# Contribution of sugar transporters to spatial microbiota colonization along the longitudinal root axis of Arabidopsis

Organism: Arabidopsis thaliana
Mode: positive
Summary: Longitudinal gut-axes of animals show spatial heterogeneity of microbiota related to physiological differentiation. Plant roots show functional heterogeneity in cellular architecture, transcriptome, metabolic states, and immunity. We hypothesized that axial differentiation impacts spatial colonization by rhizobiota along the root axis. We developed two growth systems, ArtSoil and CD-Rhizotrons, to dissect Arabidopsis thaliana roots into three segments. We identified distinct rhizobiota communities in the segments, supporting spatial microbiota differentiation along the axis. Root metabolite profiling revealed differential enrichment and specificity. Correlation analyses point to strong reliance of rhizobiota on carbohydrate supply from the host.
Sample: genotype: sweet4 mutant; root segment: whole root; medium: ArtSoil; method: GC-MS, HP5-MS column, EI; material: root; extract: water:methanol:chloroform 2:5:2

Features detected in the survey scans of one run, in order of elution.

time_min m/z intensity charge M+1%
13.85 129.0 5.4e3 - -
13.85 218.1 4.9e3 - -
13.85 82.0 3.4e3 - -
13.85 219.0 3.0e3 - -
13.85 346.1 2.9e3 1 36
13.85 451.2 2.5e3 1 42
13.85 216.0 2.5e3 - -
13.85 68.0 2.2e3 - -
13.85 392.2 1.1e4 1 40
13.85 89.0 3.4e3 - -
13.85 189.0 3.2e3 - -
13.85 154.0 2.9e3 - -
13.85 302.1 7.8e3 1 29
13.85 276.1 4.6e3 1 27
13.86 227.1 2.0e3 - -
13.87 255.1 2.3e3 - -
13.87 155.1 5.6e3 - -
13.88 156.0 4.4e3 - -
13.89 221.1 8.5e3 - -
13.89 267.0 2.0e3 - -
13.89 429.1 1.6e4 1 42
13.89 355.1 9.2e3 1 38
13.89 341.0 6.4e3 1 36
13.89 281.0 5.0e3 - -
13.89 401.0 2.8e3 1 40
13.89 222.0 2.4e3 - -
13.90 118.0 2.4e3 - -
13.92 299.0 4.4e3 1 24
13.92 227.0 2.5e3 - -
13.93 246.1 3.6e3 - -
13.93 357.1 3.5e3 1 36
13.93 270.1 2.5e3 - -
13.93 305.0 2.4e3 - -
13.93 315.0 1.9e3 - -
13.95 392.1 2.0e3 - -
13.95 193.0 5.2e3 1 17
13.95 370.1 2.8e3 1 37
13.97 142.0 5.2e3 - -
13.97 174.1 3.3e3 - -
13.99 256.1 3.8e3 - -
14.00 157.1 5.7e3 - -
14.00 292.1 4.7e3 - -
14.00 232.1 3.3e3 - -
14.00 216.0 1.9e3 - -
14.01 117.0 1.1e4 - -
14.01 333.1 9.6e3 1 32
14.01 190.0 4.3e3 - -
14.01 219.1 3.6e3 - -
14.01 99.0 3.1e3 - -
14.01 135.0 2.8e3 - -
14.01 119.0 2.4e3 - -
14.01 208.0 2.0e3 - -
14.01 285.0 9.7e3 1 23
14.01 143.0 8.8e3 - -
14.01 319.1 7.9e3 1 34
14.01 185.0 7.6e3 1 20
14.01 115.0 7.1e3 - -
14.01 72.1 6.9e3 - -
14.01 215.0 5.7e3 - -
14.01 189.0 4.9e3 - -
14.01 245.0 4.4e3 - -
14.01 116.0 4.0e3 - -
14.01 171.0 3.3e3 - -
14.01 111.0 2.8e3 - -
14.01 233.0 2.6e3 - -
14.01 169.0 2.5e3 - -
14.01 221.1 1.8e4 1 25
14.01 129.0 1.7e4 - -
14.01 231.1 1.5e4 - -
14.01 217.1 1.5e4 - -
14.01 67.0 9.6e3 - -
14.01 229.1 8.1e3 - -
14.01 303.1 8.0e3 1 32
14.01 207.0 7.1e3 - -
14.01 301.1 6.8e3 1 29
14.01 184.0 6.6e3 - -
14.01 218.1 4.2e3 - -
14.01 163.1 3.3e3 - -
14.01 331.1 3.2e3 - -
14.01 201.0 2.7e3 - -
14.01 244.0 2.6e3 - -
14.01 139.0 2.3e3 - -
14.01 145.0 2.2e3 - -
14.01 95.0 2.1e3 - -
14.01 392.1 2.1e3 - -
14.01 97.0 2.0e3 - -
14.01 71.1 1.9e3 - -
14.02 141.0 3.1e3 - -
14.02 230.0 3.0e3 - -
14.03 281.0 2.5e3 - -
14.07 242.1 2.5e3 - -
14.08 110.0 1.9e3 - -
14.08 242.2 2.2e3 - -
14.08 346.2 1.9e3 - -
14.08 132.0 8.3e3 - -
14.08 160.1 5.2e3 - -
14.08 145.0 5.0e3 - -
14.09 285.2 1.8e4 1 27
14.09 117.0 1.8e4 - -
14.09 201.1 2.0e3 - -
